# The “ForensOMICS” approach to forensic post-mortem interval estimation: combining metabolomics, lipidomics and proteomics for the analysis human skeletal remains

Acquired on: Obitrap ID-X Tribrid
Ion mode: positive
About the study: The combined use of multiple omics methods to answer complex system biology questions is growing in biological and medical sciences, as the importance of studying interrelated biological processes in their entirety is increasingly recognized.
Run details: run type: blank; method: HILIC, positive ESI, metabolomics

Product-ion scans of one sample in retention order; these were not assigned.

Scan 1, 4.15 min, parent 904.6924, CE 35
888.667 999, 714.247 715, 513.352 606, 334.804 586, 133.086 552, 249.136 538, 217.759 525, 362.670 513,
338.111 492, 143.081 427, 123.003 376, 100.922 333, 103.022 311, 97.031 288, 99.032 279

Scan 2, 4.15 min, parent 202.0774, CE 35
202.077 999, 173.461 84, 147.362 67, 147.352 65, 147.372 48, 147.342 47, 147.333 44, 147.381 38,
62.818 36, 59.399 32, 102.174 31, 54.659 30

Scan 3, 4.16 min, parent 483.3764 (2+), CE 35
173.464 999, 133.086 982, 283.175 596, 173.455 537, 284.178 508, 177.112 466, 285.216 325, 262.869 322,
564.013 320, 589.290 307, 421.694 290, 283.191 273, 167.447 239, 169.963 237, 148.019 231, 152.194 228,
108.838 156, 101.653 149

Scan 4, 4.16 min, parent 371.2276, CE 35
89.060 999, 96.957 504, 133.086 466, 192.980 438, 297.734 397

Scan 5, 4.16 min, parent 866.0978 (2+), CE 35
173.462 999, 147.357 898, 866.096 651, 147.374 618, 431.832 596, 1410.259 544, 744.740 530, 147.348 526,
147.340 522, 553.313 469, 1357.388 464, 330.915 449, 259.433 428, 283.252 424, 147.391 422, 226.605 416,
535.872 409, 147.366 404, 354.655 399, 216.903 388, 169.308 358, 147.383 336, 142.041 302

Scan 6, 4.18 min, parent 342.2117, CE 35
87.044 999, 155.873 668, 246.203 611, 91.965 594, 211.875 562

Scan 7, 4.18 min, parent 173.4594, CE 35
173.462 999, 56.930 404, 84.472 368, 142.571 366, 83.976 362, 148.346 350, 79.910 350, 56.281 348,
85.288 343, 63.703 337, 51.883 336, 137.507 336, 102.173 335, 128.494 329, 132.764 328

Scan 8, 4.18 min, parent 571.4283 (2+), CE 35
173.460 999, 133.086 823, 177.112 456, 221.138 160, 243.653 155, 905.690 139, 419.944 113, 428.264 109,
134.089 109, 480.067 106, 488.512 102, 396.826 100, 236.973 94, 235.372 92, 166.423 88, 138.328 85,
125.898 82, 177.104 82, 135.810 74, 123.178 68, 122.478 67, 108.657 55, 107.985 54, 109.498 52

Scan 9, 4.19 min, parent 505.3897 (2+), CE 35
173.461 999, 133.086 816, 362.222 328, 177.111 297, 221.138 225, 199.124 220, 362.723 171, 503.306 143,
347.446 135, 717.914 127, 401.973 126, 636.001 124, 200.851 121, 220.583 119, 354.623 119, 464.843 118,
259.210 117, 188.012 107, 155.099 104, 214.576 102, 140.941 96, 140.254 94, 153.405 92, 116.776 92,
134.213 90, 114.244 89, 129.808 83, 108.312 83

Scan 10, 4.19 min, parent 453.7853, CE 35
318.792 999, 395.364 812, 336.800 680, 169.071 639, 281.844 592, 193.105 561, 72.072 535, 265.005 494

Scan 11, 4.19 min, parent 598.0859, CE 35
89.059 999, 177.112 202, 111.936 181, 221.138 176, 505.913 175, 103.883 170, 372.964 167, 524.426 159,
448.370 152, 106.125 130

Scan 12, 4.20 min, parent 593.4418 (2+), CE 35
173.463 999, 173.454 407, 133.086 374, 221.138 271, 474.183 184, 602.439 170, 332.013 161, 488.095 151,
459.468 148, 177.112 145, 283.174 143, 320.856 141, 431.406 138, 292.160 133, 159.328 129, 169.022 126,
142.371 112, 131.088 99, 127.130 96, 109.688 91

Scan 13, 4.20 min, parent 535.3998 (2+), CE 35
173.463 999, 133.086 559, 173.453 472, 489.802 200, 969.345 180, 400.857 169, 348.067 167, 701.532 164,
887.477 163, 312.729 145, 268.152 140, 315.679 139, 112.354 136, 169.560 135, 167.141 128, 137.573 126,
191.012 120, 153.714 118, 111.116 94, 103.385 93, 104.765 79

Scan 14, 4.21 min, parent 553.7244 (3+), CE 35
173.462 999, 173.453 216, 177.112 129, 1130.207 102, 221.137 101, 1638.697 95, 1121.105 94, 223.063 87,
587.864 82, 749.870 78, 171.232 69, 242.756 64, 160.983 62, 197.013 60, 139.055 57, 144.081 57

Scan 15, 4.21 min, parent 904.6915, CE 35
888.665 999, 133.085 856, 277.748 676, 237.929 632, 427.483 630, 209.902 615, 639.095 615, 287.067 602,
630.568 593, 277.000 592, 276.215 585, 322.140 546, 127.948 447

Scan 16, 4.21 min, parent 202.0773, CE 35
202.077 999, 191.775 36, 70.912 30

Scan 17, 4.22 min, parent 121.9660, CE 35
94.065 999, 61.069 825, 118.849 701, 53.031 665, 86.110 650

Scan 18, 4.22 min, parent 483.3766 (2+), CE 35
173.462 999, 133.085 286, 173.453 212, 177.112 135, 340.209 130, 221.137 108, 283.558 104, 245.403 96,
778.719 95, 474.493 92, 182.948 87, 441.533 86, 240.357 78, 161.626 77, 139.694 75, 137.919 69,
101.059 60, 96.442 53, 97.082 52, 102.539 49

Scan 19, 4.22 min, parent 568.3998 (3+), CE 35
173.456 999, 173.465 454, 221.138 264, 551.451 212, 177.111 144, 312.135 137, 307.647 119, 683.390 118,
1129.497 113, 192.476 112, 303.821 109, 273.680 104, 210.115 100, 252.620 98, 274.813 96, 190.593 95,
197.273 94, 140.366 93

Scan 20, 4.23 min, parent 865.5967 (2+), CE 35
173.459 999, 994.208 441, 348.906 387, 1320.832 376, 177.112 356, 243.801 334, 178.216 311, 179.618 286,
152.015 283

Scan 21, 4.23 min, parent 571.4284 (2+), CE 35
133.086 999, 177.112 494, 221.138 296, 563.421 282, 173.457 258, 428.763 180, 925.741 167, 486.155 144,
1019.937 138, 607.053 135, 178.114 133, 320.691 130, 173.464 126, 167.452 123, 155.099 119, 181.712 117,
157.071 110, 146.900 108, 117.091 106, 121.569 103, 117.004 98, 110.081 87

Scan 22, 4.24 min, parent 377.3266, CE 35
164.989 999, 296.346 963, 182.875 882, 335.068 869, 289.072 848, 89.059 809

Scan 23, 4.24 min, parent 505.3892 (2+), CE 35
133.085 999, 362.222 430, 173.462 420, 177.111 395, 221.138 323, 459.280 287, 362.723 268, 385.365 170,
344.633 170, 652.411 166, 398.965 166, 435.265 162, 173.826 156, 155.098 154, 312.999 137, 197.850 132,
156.248 122, 188.586 119, 119.230 107, 100.004 96, 101.245 93, 109.243 91, 107.496 83, 103.379 82

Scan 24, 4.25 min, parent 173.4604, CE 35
173.457 999, 173.464 549, 91.890 331, 87.413 268, 54.827 266, 72.180 251, 91.508 248, 154.092 238,
107.498 232, 168.691 230, 52.631 222, 125.265 218, 78.131 215

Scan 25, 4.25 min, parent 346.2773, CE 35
93.036 999, 304.230 771, 75.026 622, 117.073 300, 238.212 202, 239.089 200, 338.275 195, 229.797 184,
250.849 173, 60.937 169

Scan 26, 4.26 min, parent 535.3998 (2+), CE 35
173.458 999, 133.086 280, 406.752 178, 491.431 176, 177.112 172, 471.794 153, 318.792 135, 358.820 134,
337.711 131, 215.072 128, 562.405 125, 261.952 112, 963.469 112, 297.255 107, 236.170 104, 185.531 97,
172.917 94, 117.091 91, 145.349 90, 179.805 89, 159.294 88, 168.905 87, 134.713 85, 142.394 84,
148.787 83, 135.618 79, 109.685 68, 113.555 68, 119.389 67, 104.593 64

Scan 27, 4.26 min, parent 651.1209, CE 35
89.059 999, 133.085 789, 87.044 704, 177.112 533, 466.682 368, 156.016 343, 387.681 322, 97.888 275

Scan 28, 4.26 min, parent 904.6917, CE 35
133.086 999, 627.933 465, 822.591 457, 679.672 444, 232.050 440, 263.240 406, 277.149 402, 153.014 364,
126.871 355, 152.946 317, 116.008 306, 108.958 285, 99.994 281

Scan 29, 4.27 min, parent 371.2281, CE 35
173.459 999, 89.059 184, 347.008 152, 62.709 128, 119.203 127, 124.794 127, 176.303 125, 145.600 123,
268.264 122, 305.601 121, 303.481 111

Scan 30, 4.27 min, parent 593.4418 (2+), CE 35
133.086 999, 173.459 485, 147.370 476, 147.360 449, 147.351 376, 177.111 356, 147.380 344, 1066.026 342,
845.567 318, 650.529 300, 232.476 294, 279.326 290, 166.324 282, 147.144 273, 156.972 257, 147.341 252,
122.662 220, 115.915 212, 147.322 205, 147.443 204, 113.744 194, 111.933 173

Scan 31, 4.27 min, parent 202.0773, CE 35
202.077 999, 102.091 38, 130.113 33, 86.867 32, 147.831 30

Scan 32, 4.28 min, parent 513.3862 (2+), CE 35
173.461 999, 133.085 366, 330.623 102, 681.666 100, 324.383 91, 611.327 90, 316.404 86, 193.061 74,
140.329 74, 131.070 73, 144.858 69, 144.384 68, 123.925 68, 152.488 67, 116.231 63, 109.142 55

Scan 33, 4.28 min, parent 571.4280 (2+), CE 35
133.086 999, 177.112 451, 221.138 213, 173.463 203, 199.125 181, 1105.677 181, 454.781 160, 724.439 154,
276.680 147, 905.697 145, 1107.129 144, 457.661 139, 347.293 137, 352.973 137, 341.340 135, 432.358 132,
193.877 131, 163.385 130, 209.335 130, 202.588 126, 293.878 119, 173.455 117, 192.779 116, 134.089 107,
147.309 98, 114.755 88, 114.452 85, 108.659 75

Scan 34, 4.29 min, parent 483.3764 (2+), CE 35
133.085 999, 283.174 418, 147.367 395, 340.209 358, 173.462 349, 147.348 314, 284.177 304, 147.339 294,
147.358 292, 910.000 268, 243.151 257, 253.670 253, 640.518 248, 147.376 221, 704.173 217, 382.473 203,
336.581 195, 204.359 183, 180.132 176, 119.285 174, 166.263 165, 115.799 146, 117.003 138, 112.302 126,
109.540 122

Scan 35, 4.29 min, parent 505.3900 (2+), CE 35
173.462 999, 133.085 923, 177.112 380, 221.138 268, 547.331 243, 362.222 224, 591.355 141, 155.098 131,
242.766 128, 203.060 115, 199.124 115, 164.021 113, 194.907 104, 181.050 103, 120.913 103, 152.322 98,
129.064 93, 150.317 92, 100.495 87, 126.687 85, 114.559 84, 111.742 83, 123.635 82, 119.945 80,
109.962 76, 102.672 75, 103.781 71

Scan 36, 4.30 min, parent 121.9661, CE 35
93.057 999, 91.055 728

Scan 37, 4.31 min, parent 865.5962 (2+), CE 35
147.360 999, 173.464 938, 173.456 801, 147.351 727, 1652.946 634, 147.343 584, 147.377 517, 370.625 506,
282.731 497, 1643.803 489, 464.420 481, 504.540 477, 665.027 468, 147.369 466, 452.929 461, 229.771 454,
192.657 435, 148.547 376, 169.038 373, 169.506 373, 147.597 370, 171.245 366

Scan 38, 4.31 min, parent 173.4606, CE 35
166.901 999, 92.894 907, 103.024 858, 92.059 840, 64.052 819

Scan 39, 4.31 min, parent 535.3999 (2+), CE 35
173.459 999, 133.086 374, 177.112 156, 471.796 143, 491.431 130, 312.552 103, 190.059 91, 329.578 90,
406.752 90, 172.366 90, 148.080 89, 172.375 79, 179.370 79, 181.075 72, 131.763 71, 136.006 71,
114.169 57, 111.442 56, 112.371 52, 115.310 52, 111.466 52, 106.325 51, 112.521 51

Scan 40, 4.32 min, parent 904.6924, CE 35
133.086 999, 817.241 625, 536.105 535, 614.615 503, 523.204 502, 314.324 487, 344.956 477, 290.991 449,
130.089 340, 111.881 295, 105.132 283, 97.929 270
